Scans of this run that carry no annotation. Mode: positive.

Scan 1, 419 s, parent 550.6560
298.345;1.00
299.363;0.21
297.342;0.16
296.330;0.13
129.064;0.10
143.084;0.08
447.208;0.08
118.079;0.07
109.092;0.07
366.414;0.07
107.964;0.07
371.251;0.07
404.208;0.06
389.143;0.06
207.091;0.06
327.069;0.06
361.165;0.06
119.083;0.05
137.095;0.05
387.168;0.05
131.080;0.05
142.072;0.05

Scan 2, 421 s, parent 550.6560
298.352;1.00
296.330;0.28
299.349;0.26
155.085;0.10
280.158;0.10
105.067;0.09
134.100;0.08
175.147;0.08
362.146;0.06
448.893;0.06
142.077;0.05
182.115;0.05
223.125;0.05
297.352;0.05
374.143;0.05
422.477;0.05
106.061;0.05
170.115;0.05
184.116;0.05
247.816;0.05
193.096;0.05
268.092;0.05

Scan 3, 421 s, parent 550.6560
298.341;1.00
299.342;0.31
183.118;0.17
296.333;0.15
297.345;0.13
109.102;0.11
250.993;0.10
375.156;0.10
120.090;0.10
311.369;0.10
100.079;0.08
250.099;0.08
117.076;0.07
213.043;0.07
297.130;0.07
433.197;0.07
107.962;0.06
158.107;0.06
175.144;0.06
438.194;0.06
105.071;0.06
145.098;0.06

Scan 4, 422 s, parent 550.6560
298.348;1.00
299.349;0.59
110.105;0.24
296.341;0.21
132.084;0.20
176.074;0.16
131.085;0.14
459.173;0.13
212.139;0.12
238.169;0.12
381.440;0.11
210.096;0.10
252.145;0.10
123.937;0.09
236.146;0.09
107.936;0.08
105.065;0.08
142.077;0.08
300.369;0.08
404.196;0.08
492.473;0.08
109.102;0.07

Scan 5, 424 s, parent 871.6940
533.254;1.00
593.272;0.42
534.257;0.20
460.222;0.12
459.217;0.10
461.228;0.10
594.280;0.08
592.266;0.05
505.222;0.03
462.234;0.01
519.235;0.01
447.221;0.01
433.235;0.01
535.264;0.01

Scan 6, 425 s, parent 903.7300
479.245;1.00
552.268;0.84
565.279;0.59
551.259;0.48
625.295;0.45
480.249;0.30
553.269;0.18
566.296;0.17
493.249;0.16
465.226;0.15
626.308;0.12
537.259;0.10
491.252;0.09
533.259;0.08
567.289;0.06
492.250;0.06
507.271;0.06
624.292;0.06
593.287;0.06
466.237;0.05
550.270;0.04
538.246;0.04

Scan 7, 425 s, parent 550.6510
298.345;1.00
299.356;0.29
296.323;0.18
107.973;0.13
188.144;0.11
436.179;0.10
297.335;0.08
191.041;0.08
131.094;0.08
458.231;0.07
220.079;0.06
107.086;0.06
534.611;0.06
115.052;0.05
119.090;0.05
309.253;0.05
430.183;0.05
105.071;0.05
114.117;0.05
161.128;0.05
203.094;0.05
213.957;0.05

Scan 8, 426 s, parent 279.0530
152.066;1.00
153.064;0.82
133.022;0.73
128.062;0.59
170.032;0.54
171.042;0.40
183.027;0.39
127.049;0.38
107.005;0.33
157.025;0.32
139.055;0.31
129.075;0.29
115.054;0.26
154.078;0.24
108.015;0.20
151.058;0.18
123.000;0.18
141.067;0.17
145.021;0.17
184.044;0.16
125.021;0.16
158.029;0.13

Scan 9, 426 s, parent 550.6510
298.341;1.00
299.345;0.36
296.330;0.20
148.085;0.13
297.324;0.13
282.306;0.09
325.114;0.07
141.067;0.07
372.151;0.06
107.975;0.06
153.061;0.06
282.117;0.06
157.102;0.05
431.215;0.05
131.092;0.05
161.128;0.05
164.045;0.05
171.055;0.05
183.082;0.05
104.061;0.04
118.076;0.04
123.098;0.04

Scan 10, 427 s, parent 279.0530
152.060;1.00
128.062;0.85
133.017;0.51
153.069;0.50
154.075;0.32
171.042;0.30
170.032;0.29
127.061;0.28
183.030;0.27
129.068;0.27
115.052;0.26
106.997;0.26
157.025;0.21
139.055;0.17
141.067;0.16
116.064;0.12
251.077;0.12
142.065;0.12
151.050;0.12
134.015;0.09
147.034;0.09
181.023;0.09

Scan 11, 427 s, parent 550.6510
298.337;1.00
299.342;0.22
296.330;0.18
170.948;0.16
297.335;0.16
105.073;0.15
281.285;0.14
107.082;0.11
109.098;0.11
227.168;0.10
186.104;0.09
112.048;0.08
418.203;0.08
292.825;0.07
115.054;0.07
133.105;0.07
185.117;0.07
185.981;0.07
114.128;0.07
200.145;0.07
224.132;0.07
225.162;0.06

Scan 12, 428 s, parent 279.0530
152.060;1.00
153.069;0.80
128.059;0.60
170.029;0.56
183.035;0.34
133.024;0.34
107.001;0.31
115.054;0.28
154.086;0.25
162.070;0.23
129.066;0.22
157.020;0.22
151.055;0.21
173.047;0.21
169.022;0.17
139.055;0.16
171.042;0.16
118.072;0.15
201.049;0.15
106.061;0.14
127.056;0.13
141.059;0.11

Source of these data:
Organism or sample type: Gambierdiscus balechii
This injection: material: dinoflagellate cell extract; strain: Gtox112513; method: DDA UPLC-HRMS/MS
Data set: Global mass spectrometric analysis reveals chemical diversity of secondary metabolites and 44-methylgambierone production in Philippine Gambierdiscus strains
